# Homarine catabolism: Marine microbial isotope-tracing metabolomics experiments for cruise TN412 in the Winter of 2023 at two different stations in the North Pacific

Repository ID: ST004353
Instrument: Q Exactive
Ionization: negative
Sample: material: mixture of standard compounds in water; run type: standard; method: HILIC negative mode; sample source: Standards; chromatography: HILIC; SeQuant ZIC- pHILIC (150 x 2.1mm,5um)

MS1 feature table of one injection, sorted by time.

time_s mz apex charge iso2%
1167 226.945 3.6e4 - -
1168 284.268 5.1e4 - -
1168 212.962 3.9e4 - -
1170 212.975 4.7e4 - -
1171 207.925 6.5e4 - -
1171 93.033 2.0e5 - -
1172 214.951 3.6e4 - -
1173 61.027 9.6e4 - -
1173 162.959 3.7e4 - -
1173 165.040 3.3e4 - -
1174 314.886 5.0e4 - -
1174 294.924 3.5e4 - -
1176 82.040 3.3e4 - -
1178 120.056 6.8e4 - -
1178 121.051 5.4e4 - -
1178 268.933 3.4e4 - -
1179 103.039 4.3e4 - -
1180 78.958 4.8e4 - -
1180 96.976 2.7e4 - -
1181 134.035 5.4e4 - -
1181 212.963 5.3e4 - -
1181 151.039 4.3e4 - -
1182 294.937 3.4e4 - -
1183 214.081 2.0e5 - -
1183 318.858 1.4e5 - -
1183 74.024 6.1e4 - -
1183 337.906 4.9e4 - -
1183 196.928 4.7e4 - -
1184 212.133 6.5e4 - -
1184 166.944 5.8e4 - -
1185 220.944 4.0e4 - -
1185 61.115 2.0e5 - -
1185 143.070 3.4e4 - -
1185 268.933 3.3e4 - -
1187 212.132 6.6e4 - -
1187 99.044 3.1e4 - -
1188 61.005 7.9e4 - -
1188 165.040 3.9e4 - -
1188 166.951 3.4e4 - -
1188 130.040 3.0e4 - -
1190 122.967 5.8e4 - -
1190 246.914 5.1e4 - -
1190 95.979 3.5e4 - -
1191 102.055 5.9e4 - -
1193 124.081 3.1e4 - -
1194 141.000 1.3e5 - -
1194 352.896 4.0e4 - -
1194 177.942 3.8e4 - -
1195 61.027 9.6e4 - -
1195 116.079 3.4e4 - -
1195 272.942 2.8e4 - -
1196 268.933 4.5e4 - -
1196 159.067 3.5e4 - -
1197 91.029 1.8e5 - -
1197 148.051 8.9e4 - -
1197 131.035 7.7e4 - -
1197 120.056 7.3e4 - -
1197 95.024 6.4e4 - -
1197 76.981 6.0e4 - -
1197 130.040 5.3e4 - -
1198 82.029 9.0e4 - -
1198 122.035 7.2e4 - -
1198 92.024 6.8e4 - -
1198 82.040 6.6e4 - -
1198 111.019 4.6e4 - -
1198 90.009 4.3e4 - -
1198 162.959 4.0e4 - -
1199 120.974 3.9e4 - -
1199 111.936 2.7e4 - -
1199 214.939 4.0e4 - -
1200 110.035 6.0e4 - -
1200 150.066 5.5e4 - -
1200 175.950 4.6e4 - -
1200 196.940 4.2e4 - -
1201 107.035 2.0e5 - -
1201 132.056 1.5e5 - -
1201 136.051 8.3e4 - -
1201 145.051 7.6e4 - -
1201 105.045 7.6e4 - -
1201 121.051 6.9e4 - -
1201 107.024 5.2e4 - -
1201 216.925 4.5e4 - -
1201 234.945 4.4e4 - -
1201 125.035 3.7e4 - -
1201 96.008 3.6e4 - -
1202 68.013 1.6e5 - -
1202 163.062 8.3e4 - -
1202 276.901 3.4e4 - -
1203 61.004 6.5e4 - -
1203 177.942 4.1e4 - -
1204 352.896 4.9e4 - -
1204 87.019 2.5e4 - -
1205 61.005 6.0e4 - -
1206 124.081 3.0e4 - -
1207 246.914 3.0e4 - -
1208 61.017 2.0e5 - -
1208 268.933 4.2e4 - -
1209 228.070 4.1e4 - -
1209 226.943 3.6e4 - -
1211 170.028 4.4e4 - -
1213 61.017 2.0e5 - -
1213 220.944 4.5e4 - -
1213 143.070 4.2e4 - -
1213 165.040 3.6e4 - -
1215 214.080 2.1e5 - -
1215 234.945 3.5e4 - -
1216 114.935 3.2e4 - -
1217 169.098 4.7e4 - -
1217 177.942 4.2e4 - -
1217 95.979 3.7e4 - -
1218 283.629 5.0e4 - -
1218 114.019 3.2e4 - -
1218 162.959 3.2e4 - -
1219 171.102 4.9e4 - -
1219 314.886 4.9e4 - -
1219 214.939 4.7e4 - -
1220 148.025 5.5e4 - -
1220 61.009 4.5e4 - -
1222 272.942 4.2e4 - -
1222 124.035 3.2e4 - -
1223 276.901 4.2e4 - -
1224 352.896 4.1e4 - -
1224 170.028 2.9e4 - -
1225 61.036 7.5e4 - -
1225 284.268 3.7e4 - -
1225 226.942 3.7e4 - -
1226 61.027 9.1e4 - -
1226 120.056 8.7e4 - -
1226 171.067 6.5e4 - -
1226 207.925 4.7e4 - -
1227 141.000 1.5e5 - -
1227 237.124 5.8e4 - -
1227 199.170 5.5e4 - -
1227 288.908 5.4e4 - -
1227 165.040 3.6e4 - -
1229 122.035 1.5e5 - -
1229 92.024 1.4e5 - -
1229 145.051 1.3e5 - -
1229 136.051 1.2e5 - -
1229 95.024 1.1e5 - -
1229 82.029 1.1e5 - -
1229 123.055 1.0e5 - -
1229 81.045 9.8e4 - -
1229 110.035 9.6e4 - -
1229 105.045 8.7e4 - -
1229 150.067 8.3e4 - -
1229 130.040 8.1e4 - -
1229 159.067 7.9e4 - -
1229 107.024 7.5e4 - -
1229 121.040 6.7e4 - -
1229 133.051 6.6e4 - -
1229 157.051 6.3e4 - -
1229 166.944 5.8e4 - -
1229 125.035 5.6e4 - -
1229 111.055 5.2e4 - -
1229 96.008 3.8e4 - -
1229 189.078 3.2e4 - -
1232 216.924 5.8e4 - -
1232 196.928 4.8e4 - -
1233 178.975 2.9e4 - -
1234 61.027 8.7e4 - -
1234 200.911 4.4e4 - -
1236 108.019 5.6e4 - -
1237 141.000 1.1e5 - -
1239 207.925 5.4e4 - -
1239 214.939 5.0e4 - -
1239 268.933 4.4e4 - -
1239 166.951 3.1e4 - -
1240 61.010 3.8e4 - -
1241 157.011 4.0e4 - -
1242 246.915 5.5e4 - -
1242 124.080 2.7e4 - -
1243 71.013 5.1e4 - -
1244 61.027 7.2e4 - -
1245 328.925 5.8e4 - -
1245 114.019 3.3e4 - -
1246 61.002 1.1e5 - -
1247 76.981 4.9e4 - -
1247 226.938 4.2e4 - -
1247 226.918 3.8e4 - -
1248 354.903 3.7e4 - -
1249 166.944 6.9e4 - -
1249 207.925 5.8e4 - -
1250 171.102 4.8e4 - -
1252 228.070 7.0e4 - -
1252 283.629 5.2e4 - -
1252 100.039 4.9e4 - -
1252 272.942 4.4e4 - -
1252 165.040 4.2e4 - -
1253 147.067 9.1e4 - -
1253 190.943 6.1e4 - -
1253 103.039 3.6e4 - -
1254 214.081 2.0e5 - -
1254 150.066 1.9e5 - -
1254 121.040 1.8e5 - -
1254 133.051 1.8e5 - -
1254 66.008 1.8e5 - -
1254 157.051 1.7e5 - -
1254 159.067 1.6e5 - -
1254 175.062 1.6e5 - -
